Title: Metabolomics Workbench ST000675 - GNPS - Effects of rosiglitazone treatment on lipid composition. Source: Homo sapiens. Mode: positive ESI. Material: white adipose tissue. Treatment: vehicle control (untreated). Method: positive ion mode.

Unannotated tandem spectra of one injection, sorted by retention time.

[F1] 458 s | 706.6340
88.0771 = 26; 88.1129 = 440; 334.1748 = 11; 646.4332 = 27; 646.4798 = 18;
689.5651 = 32; 706.6326 = 1000

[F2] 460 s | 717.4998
59.0633 = 170; 319.1949 = 518; 321.2103 = 211; 337.2067 = 23; 345.2102 = 47;
356.9783 = 27; 375.2184 = 192; 576.5034 = 40; 602.5166 = 52; 609.2459 = 31;
610.2496 = 104; 657.4526 = 160; 657.4778 = 588; 657.5057 = 29; 717.4987 = 1000

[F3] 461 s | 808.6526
184.0713 = 21; 227.1295 = 32; 362.2731 = 25; 363.2833 = 22; 417.3314 = 20;
447.3339 = 19; 491.3665 = 52; 507.3688 = 65; 508.4011 = 21; 509.3841 = 219;
511.3965 = 31; 534.3767 = 17; 535.3939 = 85; 537.4163 = 21; 577.5272 = 59;
579.5176 = 18; 601.5210 = 24; 603.5317 = 98; 604.5329 = 19; 641.5060 = 42;
667.5885 = 52; 748.4664 = 20; 752.5610 = 24; 773.6274 = 193; 790.6481 = 23;
791.5541 = 19; 791.6465 = 104; 808.6564 = 1000

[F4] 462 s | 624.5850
311.2574 = 25; 325.2743 = 503; 327.2898 = 157; 337.2748 = 130; 339.2902 = 556;
353.3063 = 30; 589.5195 = 1000; 607.5305 = 107

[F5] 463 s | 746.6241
88.1138 = 576; 135.1239 = 91; 184.0713 = 373; 339.2717 = 48; 339.2938 = 121;
340.3019 = 48; 447.3025 = 111; 449.3376 = 56; 523.4670 = 60; 599.5005 = 353;
599.5190 = 64; 601.5210 = 375; 605.5432 = 1000; 605.5764 = 344; 605.6022 = 108;
627.5255 = 55; 686.4836 = 137

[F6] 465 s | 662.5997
265.2519 = 21; 271.2431 = 48; 289.2524 = 112; 313.2738 = 37; 335.2581 = 53;
337.2745 = 170; 339.2899 = 667; 345.2797 = 24; 363.2903 = 507; 365.3061 = 182;
367.3229 = 66; 389.3051 = 26; 553.4948 = 22; 627.5344 = 1000; 645.5449 = 781

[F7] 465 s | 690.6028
341.2984 = 9; 363.2859 = 10; 575.5009 = 452; 673.5259 = 79; 690.6019 = 1000

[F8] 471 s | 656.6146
59.0663 = 77; 88.1123 = 339; 252.9806 = 66; 281.0125 = 393; 297.0089 = 150;
309.0458 = 745; 313.2704 = 49; 314.2649 = 65; 325.0372 = 157; 327.0476 = 99;
337.0791 = 101; 359.2481 = 52; 382.2906 = 54; 382.3003 = 54; 383.2892 = 207;
384.3167 = 197; 387.2830 = 54; 549.2949 = 231; 549.3120 = 64; 578.5262 = 121;
579.3103 = 66; 579.3354 = 308; 591.3717 = 1000; 621.3989 = 137; 621.4272 = 248;
621.5247 = 403; 638.6155 = 93; 639.4291 = 359

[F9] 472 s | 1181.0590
313.2731 = 374; 339.2890 = 262; 551.5016 = 607; 569.5099 = 47; 577.5169 = 628;
586.5377 = 283; 595.5287 = 153; 612.5541 = 1000; 1181.0564 = 228

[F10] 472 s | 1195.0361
313.2786 = 22; 314.2711 = 66; 353.2688 = 141; 381.2957 = 37; 383.3075 = 37;
551.5059 = 205; 577.5068 = 90; 577.5339 = 277; 578.5106 = 30; 600.5305 = 1000;
600.5770 = 92; 600.5988 = 104; 612.5565 = 139; 613.5569 = 186; 618.5001 = 117;
626.5294 = 840; 632.6268 = 157; 785.3353 = 35; 785.3748 = 35; 1159.7762 = 21;
1159.8123 = 149; 1177.8273 = 43; 1177.8685 = 64; 1195.0338 = 165

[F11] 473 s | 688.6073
203.1802 = 25; 217.1928 = 35; 247.2409 = 20; 265.2498 = 29; 297.2594 = 74;
315.2687 = 149; 337.2720 = 35; 339.2898 = 796; 341.3050 = 25; 342.3067 = 34;
389.3050 = 546; 391.3210 = 34; 465.3980 = 23; 653.5482 = 415; 671.5583 = 1000

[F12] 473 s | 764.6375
311.2610 = 28; 337.2763 = 39; 465.3569 = 172; 467.3700 = 159; 491.3724 = 252;
493.3886 = 227; 547.4717 = 35; 573.4874 = 205; 575.5032 = 284; 579.5328 = 818;
729.6006 = 37; 747.6078 = 34; 764.6400 = 1000

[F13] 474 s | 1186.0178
591.4934 = 370; 617.5097 = 1000; 682.6694 = 47; 1168.8328 = 83; 1186.0139 = 353

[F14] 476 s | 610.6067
81.0729 = 26; 263.2350 = 66; 311.2539 = 71; 311.2677 = 20; 313.2712 = 460;
337.2749 = 405; 339.2882 = 167; 355.0750 = 39; 575.5047 = 1000; 577.5222 = 82;
593.5170 = 86

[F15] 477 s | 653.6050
95.0869 = 22; 239.2370 = 24; 245.2260 = 40; 246.2290 = 26; 263.2377 = 91;
264.2402 = 97; 353.2688 = 51; 354.2714 = 63; 355.2839 = 633; 356.2879 = 732;
379.2843 = 732; 380.2883 = 1000; 381.3001 = 329; 382.3033 = 447; 407.3159 = 210;
408.3180 = 358; 409.3307 = 22; 410.3342 = 30; 520.4450 = 22; 547.4708 = 105;
548.4749 = 791; 575.5029 = 68; 576.5060 = 879; 636.5259 = 65

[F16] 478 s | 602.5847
135.1187 = 21; 224.2357 = 30; 236.2380 = 195; 250.2497 = 40; 254.2603 = 21;
262.2519 = 442; 264.2681 = 93; 272.2470 = 27; 280.2643 = 58; 282.2769 = 24;
313.2720 = 110; 314.2790 = 209; 315.2803 = 117; 327.2868 = 109; 328.2922 = 224;
329.2966 = 148; 361.2774 = 49; 362.2774 = 94; 565.5282 = 21; 566.5054 = 26;
567.5235 = 1000; 572.5750 = 46; 584.5563 = 40; 584.5770 = 153; 585.5331 = 72

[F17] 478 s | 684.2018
73.0499 = 8; 147.0644 = 20; 207.0323 = 32; 221.0844 = 46; 267.0001 = 32;
281.0511 = 43; 295.1070 = 17; 324.9827 = 14; 341.0177 = 229; 355.0698 = 141;
400.9843 = 33; 429.0881 = 303; 475.0057 = 10; 489.0558 = 14; 643.5219 = 9;
651.1425 = 9; 684.2017 = 1000

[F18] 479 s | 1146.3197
221.0787 = 13; 281.0480 = 21; 295.1043 = 7; 310.2970 = 5; 341.0166 = 66;
355.0729 = 141; 371.0991 = 121; 415.0205 = 6; 429.0856 = 136; 445.1177 = 69;
503.0898 = 27; 503.0995 = 56; 519.1299 = 5; 524.5375 = 10; 549.5343 = 10;
577.1252 = 10; 578.5671 = 10; 651.1552 = 11; 667.1914 = 15; 873.1829 = 13;
1111.2865 = 91; 1146.3180 = 1000

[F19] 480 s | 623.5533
150.1383 = 25; 262.2509 = 86; 263.2512 = 140; 264.2600 = 156; 266.2807 = 234;
267.2525 = 25; 312.3282 = 88; 337.2723 = 230; 338.2800 = 257; 339.2780 = 427;
340.2818 = 245; 341.2968 = 161; 343.3143 = 28; 369.0795 = 88; 369.0956 = 29;
560.5742 = 222; 578.5846 = 955; 588.5394 = 142; 588.5643 = 86; 603.5477 = 25;
603.5938 = 50; 604.5971 = 137; 605.5441 = 1000; 605.5974 = 390; 606.5384 = 131;
606.5803 = 38; 607.2809 = 25; 623.5474 = 527

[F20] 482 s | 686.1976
147.0723 = 10; 207.0326 = 33; 221.0871 = 76; 281.0497 = 14; 341.0095 = 8;
341.0210 = 47; 342.0269 = 91; 343.0150 = 108; 355.0556 = 24; 356.0696 = 24;
357.0708 = 88; 357.0957 = 24; 381.3101 = 25; 407.3236 = 26; 429.0850 = 101;
429.1049 = 26; 430.0849 = 70; 431.0838 = 220; 686.2038 = 1000

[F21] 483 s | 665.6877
337.2736 = 153; 338.2768 = 159; 339.2892 = 150; 340.2924 = 141; 365.3045 = 127;
366.3083 = 149; 367.3201 = 157; 368.3240 = 197; 630.5528 = 1000; 648.5630 = 255

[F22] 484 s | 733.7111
88.1129 = 209; 184.0766 = 96; 262.2594 = 41; 265.2509 = 41; 272.1087 = 217;
273.1045 = 24; 308.2863 = 29; 309.2791 = 519; 310.2795 = 124; 477.3503 = 64;
610.5771 = 31; 628.6044 = 121; 645.4832 = 32; 646.5998 = 32; 651.5222 = 32;
657.4349 = 43; 673.5314 = 43; 683.4649 = 22; 716.5477 = 56; 727.5213 = 34;
727.8655 = 121; 727.8868 = 34; 733.7161 = 1000

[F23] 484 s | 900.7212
288.1988 = 9; 573.4825 = 17; 575.4977 = 43; 577.5117 = 20; 599.4894 = 14;
600.5049 = 18; 601.4376 = 12; 601.5124 = 195; 603.4431 = 7; 603.4683 = 13;
603.5258 = 88; 603.5673 = 14; 605.5582 = 9; 611.4917 = 7; 629.5044 = 10;
643.4595 = 9; 715.6564 = 8; 828.6904 = 7; 854.7129 = 7; 864.7025 = 14;
865.6559 = 7; 865.6882 = 19; 865.7201 = 8; 882.7270 = 70; 883.6938 = 24;
883.7734 = 45; 883.8109 = 13; 900.7169 = 1000

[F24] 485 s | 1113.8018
309.2793 = 176; 310.2857 = 69; 1104.7684 = 28; 1113.8013 = 1000

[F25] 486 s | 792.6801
491.3757 = 253; 492.3779 = 446; 493.3430 = 65; 493.3856 = 1000; 494.3929 = 439;
495.3916 = 562; 518.3859 = 132; 519.3995 = 429; 519.4343 = 83; 520.4075 = 92;
521.3922 = 138; 521.4424 = 117; 549.4753 = 83; 573.5090 = 61; 575.5031 = 270;
577.5082 = 97; 601.5287 = 94; 602.5008 = 81; 602.5257 = 197; 603.5240 = 560;
605.5427 = 72; 606.5646 = 135; 607.5531 = 259; 757.6042 = 60; 757.6356 = 80;
775.6044 = 81; 775.6210 = 89; 775.6449 = 153

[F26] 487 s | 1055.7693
283.2645 = 72; 309.2747 = 137; 1047.2606 = 38; 1055.7642 = 1000

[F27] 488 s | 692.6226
59.0655 = 26; 88.1099 = 32; 338.2732 = 38; 339.2921 = 25; 369.2999 = 10;
437.3737 = 79; 577.5097 = 366; 593.6043 = 50; 629.6033 = 78; 632.5343 = 9;
657.5656 = 26; 657.6098 = 18; 675.4811 = 54; 675.5706 = 36; 692.6124 = 1000

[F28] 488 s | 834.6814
223.1316 = 14; 313.2773 = 13; 339.2877 = 8; 361.2759 = 40; 467.3827 = 9;
474.3742 = 28; 492.3758 = 8; 493.4050 = 8; 519.4393 = 12; 521.4557 = 12;
533.3693 = 10; 535.4013 = 225; 536.3984 = 12; 543.4056 = 14; 545.4469 = 15;
545.4704 = 9; 547.4792 = 8; 549.4828 = 19; 561.4169 = 281; 561.4750 = 9;
573.4924 = 8; 577.5194 = 183; 603.5450 = 13; 693.6274 = 15; 747.4896 = 26;
799.6636 = 114; 817.6619 = 58; 834.6818 = 1000

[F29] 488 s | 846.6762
184.0720 = 100; 263.2339 = 55; 545.3940 = 106; 547.3975 = 505; 547.4710 = 547;
549.4310 = 96; 549.4880 = 707; 550.4899 = 177; 564.4677 = 114; 573.4844 = 651;
574.5019 = 131; 575.5040 = 758; 576.4990 = 88; 577.5112 = 59; 589.4638 = 100;
590.4638 = 78; 590.4897 = 105; 601.5080 = 219; 601.5300 = 121; 603.5280 = 176;
603.5439 = 88; 618.5153 = 85; 661.6136 = 1000; 786.5002 = 64; 811.6305 = 130;
828.7070 = 92; 829.6362 = 144; 829.7307 = 210

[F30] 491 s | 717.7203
88.1133 = 307; 184.0745 = 27; 266.2774 = 39; 287.2414 = 13; 461.3329 = 22;
545.4380 = 23; 545.4794 = 35; 576.5171 = 12; 602.5029 = 18; 602.5305 = 36;
610.2569 = 19; 612.5968 = 50; 630.6049 = 158; 630.6306 = 75; 632.5461 = 63;
700.6176 = 43; 717.7206 = 1000

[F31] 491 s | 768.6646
313.2677 = 13; 339.2881 = 11; 451.3802 = 12; 467.3934 = 12; 468.3793 = 26;
469.3709 = 20; 477.3903 = 23; 479.3943 = 13; 494.3929 = 37; 495.3835 = 142;
495.4441 = 10; 497.3802 = 55; 523.4003 = 25; 549.4889 = 71; 551.4976 = 24;
575.5021 = 132; 576.5075 = 39; 577.5158 = 88; 578.5148 = 13; 579.5315 = 45;
627.5292 = 17; 710.5462 = 14; 719.5891 = 13; 733.6241 = 33; 733.6551 = 16;
751.6160 = 24; 751.6495 = 21; 768.6554 = 1000

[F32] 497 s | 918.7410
289.1791 = 17; 467.3704 = 11; 491.3768 = 10; 505.3859 = 44; 511.3954 = 12;
517.3829 = 12; 521.3796 = 14; 529.3866 = 36; 531.4089 = 15; 535.4015 = 13;
543.4099 = 11; 549.4909 = 28; 551.4938 = 12; 573.4879 = 12; 575.5028 = 150;
577.5179 = 61; 601.4289 = 14; 601.4551 = 21; 609.4783 = 12; 619.4540 = 19;
627.4578 = 45; 645.4677 = 36; 785.6271 = 20; 811.6915 = 10; 865.6938 = 39;
883.6998 = 110; 901.7109 = 152; 918.7385 = 1000

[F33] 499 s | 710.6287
74.0983 = 244; 88.1126 = 23; 100.1093 = 5; 415.3624 = 6; 439.3507 = 7;
535.4845 = 5; 577.5112 = 11; 579.5323 = 11; 650.4685 = 7; 669.2313 = 8;
692.6602 = 11; 693.5735 = 21; 708.3947 = 7; 710.6257 = 1000

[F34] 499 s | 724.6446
88.1139 = 696; 425.3253 = 19; 451.3427 = 43; 521.4519 = 23; 577.5173 = 204;
605.5507 = 22; 724.6406 = 1000

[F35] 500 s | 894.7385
313.2732 = 11; 463.3432 = 22; 465.3557 = 29; 467.3741 = 20; 493.3944 = 9;
503.3688 = 13; 505.3877 = 13; 547.4692 = 13; 549.4859 = 213; 551.4969 = 11;
561.4556 = 24; 587.4664 = 125; 589.4824 = 58; 603.4525 = 19; 603.4873 = 23;
605.4846 = 13; 615.5015 = 24; 621.4662 = 28; 623.4841 = 12; 719.5811 = 48;
825.7058 = 10; 841.6924 = 22; 843.7094 = 71; 859.6987 = 33; 859.7386 = 10;
877.6904 = 14; 877.7285 = 11; 894.7374 = 1000

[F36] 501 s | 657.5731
239.2293 = 10; 355.2821 = 14; 356.2853 = 26; 357.2891 = 24; 358.2926 = 13;
381.2963 = 62; 382.3024 = 225; 383.3060 = 276; 384.3099 = 368; 385.3206 = 150;
386.3245 = 93; 410.3313 = 17; 411.3355 = 19; 412.3453 = 19; 524.4714 = 10;
550.4901 = 63; 551.4915 = 159; 552.4943 = 477; 580.5146 = 12; 580.5375 = 13;
592.3676 = 16; 657.5729 = 1000

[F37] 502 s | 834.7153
493.3861 = 38; 517.4269 = 58; 519.4376 = 231; 521.4529 = 42; 545.4556 = 319;
547.4707 = 99; 571.4684 = 31; 573.4839 = 137; 575.5043 = 53; 599.5012 = 128;
603.5346 = 24; 781.6624 = 56; 799.6752 = 1000; 817.6840 = 93; 834.7090 = 665

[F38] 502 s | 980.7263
309.2772 = 146; 310.2784 = 7; 313.2777 = 12; 331.1729 = 5; 353.3037 = 11;
503.3836 = 13; 507.3942 = 6; 520.4064 = 6; 531.4013 = 7; 575.4971 = 7;
577.5155 = 29; 601.4930 = 24; 605.5324 = 7; 681.4788 = 17; 681.5107 = 15;
707.5137 = 19; 927.7369 = 9; 945.7457 = 7; 945.7732 = 24; 972.1980 = 31;
972.2244 = 22; 980.7159 = 1000

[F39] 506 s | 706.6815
245.2256 = 22; 263.2375 = 62; 407.3158 = 516; 409.3313 = 1000; 411.3485 = 28;
435.3469 = 675; 463.3767 = 52; 489.3939 = 184; 491.4092 = 61; 517.4253 = 68;
519.4396 = 179; 545.4571 = 35; 547.4727 = 25; 573.4871 = 681; 601.5189 = 545;
671.5613 = 26; 689.5710 = 180

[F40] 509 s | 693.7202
88.1133 = 477; 262.2506 = 37; 266.2839 = 22; 337.2744 = 13; 339.2914 = 21;
340.2919 = 26; 393.3342 = 19; 394.3389 = 22; 395.3564 = 17; 396.3518 = 21;
578.5212 = 10; 588.6050 = 35; 606.6154 = 150; 612.6187 = 14; 630.6161 = 91;
648.6312 = 45; 658.5827 = 131; 676.5936 = 31; 693.7215 = 1000

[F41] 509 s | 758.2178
73.0491 = 5; 147.0657 = 14; 207.0356 = 16; 221.0840 = 40; 267.0005 = 6;
281.0499 = 160; 295.1031 = 11; 326.9666 = 16; 341.0167 = 85; 355.0681 = 54;
415.0357 = 50; 429.0867 = 83; 475.0042 = 11; 503.1063 = 110; 523.4781 = 9;
524.4771 = 17; 739.6445 = 27; 755.8220 = 6; 758.2206 = 1000

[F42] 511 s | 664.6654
59.0631 = 119; 59.0838 = 10; 278.2814 = 48; 279.2884 = 60; 280.2915 = 20;
280.3098 = 13; 284.2951 = 15; 296.2964 = 16; 367.2744 = 12; 377.2619 = 13;
495.2688 = 15; 496.2635 = 26; 549.4827 = 37; 552.3292 = 14; 608.3967 = 48;
628.6299 = 19; 629.5340 = 94; 629.5541 = 28; 629.6106 = 19; 645.6283 = 12;
646.5907 = 23; 646.6133 = 57; 646.6409 = 195; 646.6720 = 12; 647.5549 = 92;
647.6328 = 19; 647.6715 = 12; 664.6700 = 1000

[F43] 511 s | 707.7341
261.2214 = 21; 263.2373 = 39; 264.2406 = 25; 407.3159 = 450; 408.3196 = 600;
409.3316 = 430; 410.3349 = 577; 411.3477 = 75; 412.3510 = 98; 433.3295 = 92;
434.3344 = 150; 435.3471 = 43; 436.3512 = 57; 490.3978 = 20; 520.4429 = 22;
573.4866 = 49; 574.4908 = 251; 601.5165 = 126; 602.5215 = 1000; 672.5637 = 39;
690.5742 = 212

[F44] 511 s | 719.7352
88.1134 = 381; 266.2815 = 12; 474.3543 = 8; 604.5369 = 22; 614.6216 = 24;
632.6367 = 131; 701.6586 = 8; 702.5879 = 15; 719.7374 = 1000

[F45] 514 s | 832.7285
231.1730 = 39; 277.2183 = 30; 279.2308 = 42; 517.4270 = 36; 519.4421 = 446;
521.4544 = 201; 533.4191 = 786; 535.4337 = 912; 537.4511 = 266; 541.4245 = 30;
545.4571 = 288; 547.4706 = 494; 549.4909 = 295; 559.4331 = 472; 561.4543 = 783;
563.4711 = 61; 573.4876 = 410; 575.5059 = 294; 577.5221 = 111; 587.4673 = 370;
589.4810 = 354; 591.5120 = 33; 601.5132 = 110; 603.5336 = 54; 615.4989 = 626;
617.5158 = 99; 797.6646 = 429; 815.6750 = 1000

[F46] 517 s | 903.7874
293.2109 = 241; 294.2145 = 127; 573.4846 = 83; 574.4885 = 164; 575.5034 = 331;
576.5042 = 708; 588.4624 = 32; 590.4834 = 55; 595.4711 = 27; 596.4676 = 34;
603.4615 = 105; 603.5338 = 42; 604.4645 = 237; 604.5396 = 117; 605.4724 = 341;
606.4791 = 618; 611.4642 = 53; 612.4704 = 90; 614.4788 = 59; 629.4760 = 484;
630.4788 = 1000; 631.4886 = 86; 632.4937 = 232; 850.6983 = 88; 852.7175 = 254;
868.7055 = 496; 885.7326 = 106; 886.7198 = 389

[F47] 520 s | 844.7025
499.4571 = 13; 543.3718 = 12; 543.4090 = 24; 545.4167 = 393; 547.4490 = 90;
549.4792 = 22; 561.4445 = 13; 571.4382 = 90; 571.4716 = 29; 572.4561 = 18;
573.4641 = 29; 573.4949 = 62; 575.5026 = 42; 577.5145 = 116; 578.5173 = 12;
587.4791 = 14; 588.4706 = 21; 589.4013 = 18; 599.4964 = 57; 603.5387 = 118;
645.4777 = 19; 659.5880 = 43; 809.6404 = 12; 809.6717 = 19; 809.6852 = 16;
826.6888 = 13; 827.6779 = 450; 844.7000 = 1000

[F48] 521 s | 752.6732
88.1137 = 474; 479.3758 = 16; 493.4245 = 65; 521.4532 = 279; 549.4869 = 68;
577.5168 = 33; 735.6115 = 12; 752.6726 = 1000

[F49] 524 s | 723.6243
59.0637 = 162; 408.3789 = 7; 580.3660 = 25; 706.5023 = 208; 721.3284 = 5;
723.6230 = 1000

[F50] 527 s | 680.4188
381.3383 = 37; 383.2880 = 150; 383.3248 = 789; 407.3105 = 604; 409.3378 = 116;
439.1879 = 80; 439.2071 = 120; 495.2674 = 496; 551.3269 = 292; 575.4979 = 1000;
575.5186 = 92; 577.5191 = 276; 607.3752 = 330; 607.3971 = 330; 645.5744 = 243;
663.4374 = 778; 663.4572 = 940

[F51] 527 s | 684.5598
265.2529 = 22; 266.2567 = 23; 383.3170 = 172; 384.3193 = 373; 385.3228 = 317;
409.3321 = 286; 410.3352 = 627; 411.3391 = 614; 412.3510 = 24; 413.3546 = 22;
550.4934 = 22; 551.4950 = 56; 577.5186 = 68; 578.5222 = 224; 579.5259 = 1000;
667.5751 = 28
